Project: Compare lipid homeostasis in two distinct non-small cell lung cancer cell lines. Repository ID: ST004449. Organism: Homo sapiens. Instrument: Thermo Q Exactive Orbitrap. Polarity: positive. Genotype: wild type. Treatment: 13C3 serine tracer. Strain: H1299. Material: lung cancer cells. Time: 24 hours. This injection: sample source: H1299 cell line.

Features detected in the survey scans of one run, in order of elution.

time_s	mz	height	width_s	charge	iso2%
835	736.5804	1.1e6	5	-	-
835	809.6536	7.8e5	6	1	-
835	1494.1855	4.3e5	5	1	64
835	1480.1684	4.0e5	6	1	-
835	653.5504	3.0e5	6	-	-
835	842.5675	2.9e5	7	-	-
835	1581.2052	2.6e5	4	-	-
835	1539.2109	2.2e5	5	-	-
836	764.5599	1.5e6	11	1	-
836	596.5662	8.4e5	4	1	-
836	742.6195	6.2e5	8	-	-
836	591.5350	3.7e5	7	-	-
836	1499.2164	3.3e5	4	1	-
836	535.4721	2.9e5	8	-	-
836	570.5088	2.6e5	6	-	-
836	1441.1790	2.4e5	4	-	-
836	1545.1624	2.0e5	6	-	-
836	1221.3473	7.1e5	4	1	-
836	1220.3468	5.4e5	6	-	-
836	754.5370	5.0e5	7	1	53
836	1553.2265	4.5e5	5	1	-
836	1582.2147	4.4e5	3	1	-
836	1586.2105	4.0e5	6	1	-
836	1224.3448	3.2e5	6	-	-
836	818.5898	3.1e5	7	-	-
836	632.5248	2.9e5	4	-	-
836	1591.2399	2.7e5	4	1	-
836	1674.2394	2.1e5	3	1	-
837	725.5300	1.3e6	7	-	-
837	1530.1860	5.0e5	7	1	98
837	1524.2212	3.6e5	5	-	-
837	1464.1746	3.2e5	5	-	-
837	844.6232	2.7e5	6	-	-
837	1616.2451	2.6e5	4	-	-
837	1466.1876	2.4e5	5	-	-
837	1641.2579	3.5e5	5	1	-
837	1636.2280	2.6e5	6	1	-
837	1489.1397	2.4e5	5	-	-
837	692.5230	2.1e5	8	-	-
837	1606.2172	2.1e5	6	1	-
